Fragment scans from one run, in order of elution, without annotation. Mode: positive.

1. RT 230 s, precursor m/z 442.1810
Strong [above 10% of base peak]: 110.094, 126.056, 181.048, 181.060, 195.101, 196.062, 208.135, 209.131, 226.150, 244.153, 268.179, 362.125, 388.172, 406.181, 406.197, 407.234, 424.195, 425.188

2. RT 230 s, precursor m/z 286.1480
Strong [above 10% of base peak]: 106.065, 106.074, 204.102 | Weak [below 10%]: 83.091, 105.038, 107.049, 107.076, 111.091, 132.089, 135.081, 172.070, 180.099, 186.091, 204.072, 205.106, 244.066, 268.195, 269.075

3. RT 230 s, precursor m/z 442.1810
Strong [above 10% of base peak]: 108.084, 110.093, 126.057, 126.064, 181.050, 190.130, 206.034, 208.133, 244.158, 268.147, 325.096, 356.130, 370.173, 406.180, 406.192, 424.193, 424.214, 442.187

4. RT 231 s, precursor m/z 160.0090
Strong [above 10% of base peak]: 77.039, 104.025, 105.029, 105.036, 105.069, 105.080, 115.053, 115.061, 133.026, 133.036, 144.083 | Weak [below 10%]: 89.037, 102.034, 103.052, 117.071, 131.051, 142.077, 144.090

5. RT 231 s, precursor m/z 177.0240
Strong [above 10% of base peak]: 63.025, 78.046, 89.039, 91.054, 94.950, 95.060, 105.035, 105.075, 107.096, 117.030, 117.037, 134.041, 134.099, 149.054, 160.040, 162.034 | Weak [below 10%]: 117.058, 121.069

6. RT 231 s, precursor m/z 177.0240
Strong [above 10% of base peak]: 77.041, 89.039, 90.046, 91.055, 115.056, 117.031, 117.036, 134.039 | Weak [below 10%]: 65.043, 91.062, 94.973, 105.033, 106.067, 118.038, 121.067, 121.093, 148.078, 152.065

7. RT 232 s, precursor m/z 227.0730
Strong [above 10% of base peak]: 73.012, 91.056, 95.024, 100.991, 117.034, 117.041, 124.992, 139.053, 145.017, 145.025, 152.064, 159.044, 161.063, 161.071, 168.147, 183.078, 189.046 | Weak [below 10%]: 100.931

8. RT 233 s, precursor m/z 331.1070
Strong [above 10% of base peak]: 116.037, 121.051, 147.110, 153.090, 157.090, 164.878, 174.065, 180.095, 211.104, 212.135, 215.055, 227.086, 227.097, 228.093, 250.112, 253.108, 261.120, 314.136

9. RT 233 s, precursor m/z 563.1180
Strong [above 10% of base peak]: 365.085, 366.088, 520.344 | Weak [below 10%]: 130.984, 147.113, 151.084, 178.130, 221.043, 240.051, 277.164, 365.110, 369.093, 418.734, 435.248, 457.224, 471.978, 519.314, 545.182

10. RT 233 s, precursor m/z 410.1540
Strong [above 10% of base peak]: 108.047, 126.056, 144.065, 149.020, 208.131, 226.140, 244.165, 374.162, 392.174, 393.171 | Weak [below 10%]: 97.034, 149.028, 166.061, 180.137, 271.113, 293.082, 307.076, 375.167

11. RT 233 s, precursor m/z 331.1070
Strong [above 10% of base peak]: 112.083, 134.045, 149.078, 153.090, 165.094, 180.098, 215.054, 215.065, 216.057, 227.090, 227.100, 228.095, 228.986, 232.095, 250.146, 285.104 | Weak [below 10%]: 127.078, 244.011

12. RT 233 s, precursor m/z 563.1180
Strong [above 10% of base peak]: 149.038, 304.144, 336.192, 349.063, 352.196, 365.081, 403.154, 456.548, 492.180, 520.352 | Weak [below 10%]: 153.062, 158.064, 294.052, 323.082, 335.171, 453.099, 487.128, 545.236

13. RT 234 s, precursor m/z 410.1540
Strong [above 10% of base peak]: 108.049, 126.054, 149.026, 208.135, 244.154, 293.075, 374.151, 374.167, 392.166, 392.180, 393.166, 393.180 | Weak [below 10%]: 98.060, 108.042, 144.064, 144.072, 226.148, 274.074

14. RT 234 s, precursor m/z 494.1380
Strong [above 10% of base peak]: 108.047, 119.005, 122.025, 126.052, 126.059, 140.030, 140.035, 140.043, 207.068, 208.154, 225.074, 233.058, 283.131, 299.178, 329.085, 333.132, 347.095, 477.102

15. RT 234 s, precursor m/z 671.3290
Strong [above 10% of base peak]: 93.076, 214.143, 277.012, 319.057, 340.208, 343.110, 366.190, 384.269, 387.118, 399.163, 475.056, 475.078, 478.198, 490.237, 514.259, 635.391, 637.375, 656.243

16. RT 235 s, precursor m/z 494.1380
Strong [above 10% of base peak]: 84.059, 108.043, 108.049, 122.021, 126.057, 140.031, 140.041, 165.024, 174.158, 184.142, 215.153, 280.030, 329.074, 329.092, 347.094, 347.111, 405.116, 477.109

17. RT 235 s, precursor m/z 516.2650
Strong [above 10% of base peak]: 99.041, 130.059, 133.086, 133.096, 155.073, 173.090, 177.109, 223.093, 229.122, 243.128, 247.059, 317.086, 321.089, 331.179, 335.105, 367.217, 472.206, 499.273

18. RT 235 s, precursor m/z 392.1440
Strong [above 10% of base peak]: 105.074, 110.090, 112.114, 126.059, 126.092, 145.027, 149.024, 199.092, 208.131, 212.130, 226.138, 247.097, 257.030, 271.182, 277.157, 334.121, 349.066, 374.162

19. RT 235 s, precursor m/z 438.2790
Strong [above 10% of base peak]: 149.028, 207.062, 244.196, 288.218, 376.271 | Weak [below 10%]: 112.112, 144.014, 146.116, 226.175, 244.186, 265.150, 266.816, 289.239, 294.147, 338.240, 338.257, 345.155, 384.215

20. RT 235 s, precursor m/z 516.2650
Strong [above 10% of base peak]: 223.097, 270.167, 317.083 | Weak [below 10%]: 89.058, 90.067, 111.044, 133.083, 133.090, 151.098, 155.067, 166.088, 206.042, 261.135, 387.212, 480.311, 499.235, 499.267, 500.273

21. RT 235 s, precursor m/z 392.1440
Strong [above 10% of base peak]: 126.056, 144.063, 149.021, 149.031, 255.104 | Weak [below 10%]: 124.054, 139.075, 176.044, 193.058, 202.136, 208.132, 209.027, 213.062, 214.128, 274.069, 293.067, 311.132, 362.171

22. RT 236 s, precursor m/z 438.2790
Strong [above 10% of base peak]: 181.142, 200.102, 207.071, 226.147, 244.193, 264.185, 288.218, 289.223, 353.697, 376.273 | Weak [below 10%]: 93.073, 149.021, 248.124, 268.124, 279.101, 319.065, 376.255, 420.298

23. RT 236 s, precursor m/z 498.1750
Strong [above 10% of base peak]: 260.137, 288.124, 289.124, 308.155, 318.138, 336.148, 341.164 | Weak [below 10%]: 199.101, 260.122, 289.145, 308.133, 308.168, 319.143, 337.140, 337.163, 355.926, 382.135, 383.109

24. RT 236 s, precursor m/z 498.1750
Strong [above 10% of base peak]: 260.128, 288.125, 308.151, 318.133, 318.145, 336.145 | Weak [below 10%]: 69.034, 89.065, 120.082, 133.089, 148.105, 261.126, 278.140, 301.079, 309.150, 319.143, 338.154, 428.160

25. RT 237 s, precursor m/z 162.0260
Strong [above 10% of base peak]: 89.038, 91.057, 106.079, 116.051, 117.053, 117.058, 117.067, 118.064, 118.075, 132.082, 133.085, 144.044, 146.093, 146.101, 147.109 | Weak [below 10%]: 89.042, 92.059, 147.098

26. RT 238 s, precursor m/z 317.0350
Strong [above 10% of base peak]: 53.044, 91.052, 112.113, 138.057, 171.125, 173.134, 181.074, 187.093, 192.947, 212.063, 218.125, 221.895, 232.057, 235.038, 272.110, 272.169, 282.202, 299.136

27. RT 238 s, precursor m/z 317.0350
Strong [above 10% of base peak]: 96.093, 111.010, 112.112, 123.089, 127.960, 171.074, 171.105, 171.113, 172.065, 178.095, 180.147, 187.097, 194.086, 236.137, 257.136, 276.120, 279.125, 299.135

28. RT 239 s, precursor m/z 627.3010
Strong [above 10% of base peak]: 159.063, 243.118, 249.096, 318.087, 319.149, 344.116, 389.057, 435.217, 465.306, 473.690, 479.202, 481.943, 482.120, 495.157, 554.324, 587.025, 610.211, 619.242

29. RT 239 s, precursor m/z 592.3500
Strong [above 10% of base peak]: 119.089, 139.078, 153.054, 182.051, 199.139, 211.988, 251.100, 297.077, 315.150, 325.898, 336.133, 383.074, 403.245, 463.195, 471.246, 492.350, 574.317, 580.552

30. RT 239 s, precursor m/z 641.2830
Strong [above 10% of base peak]: 181.089, 203.077, 225.088, 226.122, 230.127, 322.137, 339.165, 384.263, 400.022, 415.135, 423.126, 435.191, 453.125, 484.259, 491.113, 534.104, 561.261, 594.159

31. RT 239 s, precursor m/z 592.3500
Strong [above 10% of base peak]: 84.050, 184.021, 249.063, 275.094, 288.065, 340.181, 343.260, 349.074, 357.249, 362.132, 363.054, 379.112, 405.735, 416.158, 438.115, 495.257, 571.328, 575.181

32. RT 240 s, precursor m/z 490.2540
Strong [above 10% of base peak]: 89.058, 103.036, 108.043, 126.054, 133.087, 133.095, 140.031, 178.128, 236.145, 258.130, 258.148, 261.095, 286.127, 323.157, 344.075, 374.118, 472.188, 473.194

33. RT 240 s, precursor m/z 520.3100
Strong [above 10% of base peak]: 127.049, 140.075, 143.108, 253.077, 274.967, 277.087, 277.151, 296.164, 298.893, 309.120, 329.086, 329.116, 357.101, 374.220, 397.713, 460.293, 484.054, 504.708

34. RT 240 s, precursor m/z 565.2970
Strong [above 10% of base peak]: 185.127, 465.295, 465.311, 565.289 | Weak [below 10%]: 130.056, 207.079, 220.160, 248.149, 307.158, 333.134, 343.033, 388.125, 441.787, 466.326, 479.060, 481.245, 481.259, 519.336

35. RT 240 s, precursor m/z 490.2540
Strong [above 10% of base peak]: 103.040, 108.046, 109.035, 128.042, 131.069, 131.076, 133.086, 133.098, 140.041, 147.068, 177.117, 258.136, 263.142, 287.133, 472.173, 472.195, 473.191, 490.257

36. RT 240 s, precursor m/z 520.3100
Strong [above 10% of base peak]: 109.102, 130.085, 199.185, 210.153, 232.097, 234.142, 277.045, 277.150, 304.098, 320.171, 329.091, 358.254, 440.269, 460.286, 477.186, 499.540, 503.172, 513.308

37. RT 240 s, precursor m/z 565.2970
Strong [above 10% of base peak]: 177.058, 207.075, 324.084, 388.228, 416.967, 465.310, 466.319, 481.254, 481.274, 520.156, 548.284 | Weak [below 10%]: 83.050, 247.149, 272.088, 325.117, 343.923, 385.122, 482.023

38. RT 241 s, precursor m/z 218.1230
Strong [above 10% of base peak]: 91.054, 91.062, 93.069, 118.065, 119.048, 119.070, 136.074 | Weak [below 10%]: 83.092, 91.049, 105.038, 117.049, 134.076, 138.101, 145.069, 154.972, 174.065, 177.104, 191.105

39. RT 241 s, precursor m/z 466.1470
Strong [above 10% of base peak]: 108.045, 126.056 | Weak [below 10%]: 84.083, 109.047, 114.087, 161.064, 179.065, 216.094, 240.104, 242.133, 270.063, 385.136, 407.242, 409.111, 448.161, 450.215, 458.264, 466.148

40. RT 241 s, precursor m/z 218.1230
Strong [above 10% of base peak]: 91.053, 115.052, 117.055, 117.065, 118.065, 119.054, 136.072, 141.012, 144.083, 146.103, 158.104, 172.075, 172.110, 202.116 | Weak [below 10%]: 83.084, 127.065, 128.064, 202.131

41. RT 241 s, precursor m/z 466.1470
Strong [above 10% of base peak]: 108.045, 126.054, 126.062 | Weak [below 10%]: 109.050, 161.062, 184.140, 194.047, 224.139, 293.978, 319.097, 323.044, 340.256, 342.166, 384.104, 386.746, 391.108, 438.281, 449.212

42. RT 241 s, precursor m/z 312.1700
Strong [above 10% of base peak]: 87.048, 105.071, 106.070, 106.076, 107.096, 109.066, 115.057, 133.065, 161.060, 173.113, 179.072, 179.103, 201.063, 230.081, 237.122 | Weak [below 10%]: 107.087, 162.063, 245.220

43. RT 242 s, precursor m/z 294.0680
Strong [above 10% of base peak]: 91.059, 105.071, 110.094, 124.116, 133.065, 136.069, 149.023, 154.083, 154.091, 159.054, 161.060, 161.070, 166.125, 177.098, 212.132 | Weak [below 10%]: 135.079, 217.045, 225.153

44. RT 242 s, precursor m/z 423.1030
Strong [above 10% of base peak]: 121.108, 155.033, 171.025, 199.115, 211.117, 225.090, 229.048, 233.083, 268.109, 275.093, 281.106, 325.101, 341.137, 352.160, 377.164, 383.103, 405.132, 406.208

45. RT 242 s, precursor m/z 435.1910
Strong [above 10% of base peak]: 108.046, 108.080, 108.091, 109.090, 112.114, 148.059, 190.129, 219.152, 238.145, 243.988, 244.153, 299.096, 304.241, 308.177, 390.219, 399.180, 417.183, 417.207

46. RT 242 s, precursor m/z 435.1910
Strong [above 10% of base peak]: 81.071, 108.082, 146.063, 148.065, 190.124, 208.072, 218.084, 265.084, 307.083, 318.217, 325.042, 356.096, 363.096, 377.182, 378.184, 409.254, 417.211, 435.194

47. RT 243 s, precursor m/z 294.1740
Strong [above 10% of base peak]: 124.112, 136.075, 154.090, 161.062, 166.126, 212.127 | Weak [below 10%]: 70.067, 105.075, 108.080, 110.096, 131.081, 133.068, 135.080, 154.079, 167.124, 213.129, 217.133, 234.189

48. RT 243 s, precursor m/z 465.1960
Strong [above 10% of base peak]: 108.045, 126.056, 126.064, 308.068, 378.094, 447.286 | Weak [below 10%]: 107.094, 114.100, 135.078, 161.062, 180.108, 224.111, 255.007, 294.104, 408.125, 424.243, 430.186, 448.173

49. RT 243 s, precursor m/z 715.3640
Strong [above 10% of base peak]: 715.371 | Weak [below 10%]: 202.185, 295.210, 317.230, 325.160, 407.146, 428.670, 485.178, 493.562, 499.164, 552.071, 555.284, 589.792, 627.195, 642.179, 669.230, 670.247, 673.477

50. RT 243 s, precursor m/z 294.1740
Strong [above 10% of base peak]: 110.097, 124.111, 154.086, 166.125, 212.125 | Weak [below 10%]: 82.069, 105.079, 111.103, 131.087, 136.078, 138.094, 148.110, 148.118, 152.024, 152.110, 165.070, 212.138, 220.148

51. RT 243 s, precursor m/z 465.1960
Strong [above 10% of base peak]: 108.045, 108.050, 126.052, 126.059 | Weak [below 10%]: 109.069, 133.068, 145.105, 161.068, 179.070, 186.115, 207.073, 279.129, 284.111, 335.030, 343.010, 404.170, 431.063, 448.215

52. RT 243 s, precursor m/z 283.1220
Strong [above 10% of base peak]: 100.087, 123.086, 131.089, 133.069, 141.090, 143.097, 150.079, 156.088, 166.008, 183.093, 185.066, 189.051, 200.073, 201.073, 202.086, 202.094, 228.083, 269.145

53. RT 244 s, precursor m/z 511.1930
Strong [above 10% of base peak]: 121.067, 129.064, 205.128, 242.160, 245.055, 292.114, 307.141, 317.085, 329.164, 348.071, 363.170, 365.155, 399.122, 407.022, 437.175, 437.188, 452.246, 474.266

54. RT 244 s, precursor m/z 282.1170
Strong [above 10% of base peak]: 182.062, 200.071, 201.080 | Weak [below 10%]: 100.085, 110.064, 123.078, 137.094, 154.065, 156.081, 190.172, 202.087, 205.126, 239.180, 264.207, 264.226

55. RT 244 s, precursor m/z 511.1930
Strong [above 10% of base peak]: 109.078, 112.114, 124.045, 174.025, 179.057, 185.102, 211.080, 221.090, 233.067, 269.141, 302.057, 317.089, 320.012, 341.176, 365.147, 365.158, 441.137, 476.239

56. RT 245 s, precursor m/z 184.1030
Strong [above 10% of base peak]: 83.087, 84.044, 84.962, 84.968, 85.029, 85.035 | Weak [below 10%]: 57.037, 73.031, 77.046, 91.053, 100.114, 102.051, 115.053, 128.060, 141.067, 153.063, 182.099, 182.108

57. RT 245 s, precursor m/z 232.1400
Strong [above 10% of base peak]: 100.118, 106.065, 108.082, 115.054, 120.057, 132.069, 133.077, 146.095, 150.082, 151.087, 160.110, 160.121, 162.131, 172.111, 174.122, 174.131, 214.154, 214.164

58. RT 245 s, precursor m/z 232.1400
Strong [above 10% of base peak]: 93.062, 106.066, 128.061, 133.076, 146.096, 151.083, 151.094, 156.092, 156.981, 157.091, 158.098, 162.125, 162.132, 172.111, 174.128, 175.123, 188.150, 214.157

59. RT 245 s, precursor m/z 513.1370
Strong [above 10% of base peak]: 317.085 | Weak [below 10%]: 120.091, 126.064, 138.063, 147.041, 167.131, 174.147, 196.987, 204.070, 219.066, 299.158, 318.088, 331.072, 331.105, 366.155, 448.096, 489.150, 495.290

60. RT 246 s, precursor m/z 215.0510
Strong [above 10% of base peak]: 115.057, 127.053, 141.069, 142.068, 142.075, 144.084, 154.070, 169.075, 169.087, 171.093, 174.055, 175.079, 187.085, 187.101, 188.069, 198.064, 198.125, 213.079

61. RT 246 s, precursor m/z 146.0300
Strong [above 10% of base peak]: 91.051, 91.057, 116.057, 117.058, 118.067, 128.063 | Weak [below 10%]: 65.044, 75.032, 90.041, 92.059, 101.040, 104.006, 115.054, 117.069, 119.084, 130.065, 131.070, 131.077

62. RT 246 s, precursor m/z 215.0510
Strong [above 10% of base peak]: 91.053, 107.074, 115.052, 120.050, 127.059, 131.078, 132.089, 142.064, 144.079, 157.073, 169.073, 169.082, 171.101, 172.081, 172.097, 187.083, 198.055, 200.115

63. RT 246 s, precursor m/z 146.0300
Strong [above 10% of base peak]: 91.055, 91.062, 117.056, 117.068, 118.067, 128.049 | Weak [below 10%]: 62.937, 65.046, 75.023, 90.054, 103.061, 104.061, 115.058, 118.055, 128.054, 131.073, 132.060, 144.085

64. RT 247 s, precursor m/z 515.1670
Strong [above 10% of base peak]: 101.076, 102.061, 109.107, 133.064, 138.077, 157.049, 171.113, 246.094, 255.093, 265.070, 284.134, 287.105, 295.096, 409.890, 479.267, 495.216, 510.741, 511.060

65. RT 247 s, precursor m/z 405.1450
Strong [above 10% of base peak]: 185.098, 188.077, 191.118, 207.064, 231.061, 231.099, 241.144, 254.165, 255.116, 267.074, 277.227, 299.157, 306.061, 323.188, 347.169, 347.182, 365.198, 387.242

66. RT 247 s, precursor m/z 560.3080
Strong [above 10% of base peak]: 99.044, 100.053, 107.073, 111.046, 114.069, 133.086, 149.102, 155.069, 245.125, 255.112, 268.142, 305.161, 320.151, 393.199, 411.144, 437.163, 543.304, 560.308

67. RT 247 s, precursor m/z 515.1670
Strong [above 10% of base peak]: 121.084, 143.072, 235.020, 239.175, 273.049, 275.170, 285.059, 303.932, 307.085, 323.218, 334.200, 378.137, 392.174, 397.072, 417.177, 417.214, 462.203, 487.155

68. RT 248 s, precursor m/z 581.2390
Strong [above 10% of base peak]: 167.068, 200.107, 207.066, 207.076, 208.143, 276.127, 278.139, 414.058, 491.163, 492.601, 564.336, 571.363 | Weak [below 10%]: 218.115, 285.025, 327.183, 362.100, 540.110, 572.322

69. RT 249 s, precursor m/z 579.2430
Strong [above 10% of base peak]: 173.045, 193.066, 207.140, 213.009, 227.109, 231.904, 243.074, 247.095, 301.100, 318.088, 352.214, 362.102, 376.175, 380.247, 387.118, 468.238, 498.139, 563.208

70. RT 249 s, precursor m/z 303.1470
Strong [above 10% of base peak]: 58.066, 105.070, 123.085, 165.062, 173.080, 183.049, 186.087, 193.108, 204.100, 215.081, 217.157, 221.032, 221.108, 222.034, 222.113, 223.159, 242.091, 286.192

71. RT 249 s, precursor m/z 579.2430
Strong [above 10% of base peak]: 98.038, 98.097, 137.061, 141.071, 189.051, 203.047, 295.107, 328.151, 333.035, 371.026, 377.354, 399.094, 479.209, 482.503, 518.227, 535.361, 539.192, 562.317

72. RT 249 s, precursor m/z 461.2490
Strong [above 10% of base peak]: 83.054, 109.072, 137.105, 149.071, 174.148, 174.158, 191.085, 203.105, 206.123, 207.072, 217.107, 221.124, 303.143, 334.120, 348.195, 361.154, 413.120, 443.034

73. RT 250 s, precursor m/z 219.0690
Strong [above 10% of base peak]: 91.053, 103.055, 105.035, 105.047, 115.054, 121.091, 122.063, 129.075, 131.052, 134.099, 144.082, 145.067, 158.097, 159.044, 159.052, 201.053, 202.151, 202.164

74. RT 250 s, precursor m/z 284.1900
Strong [above 10% of base peak]: 83.085, 97.043, 98.109, 105.072, 107.085, 108.096, 112.110, 119.099, 125.087, 125.097, 142.120, 143.107, 166.124, 199.089, 203.086, 222.084, 231.128, 266.210

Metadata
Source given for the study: cover crops
Preparation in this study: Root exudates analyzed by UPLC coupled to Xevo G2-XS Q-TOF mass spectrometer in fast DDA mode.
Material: root exudate
Dataset: CoverCrop RootExudates LCMS/MS DDA
Accession: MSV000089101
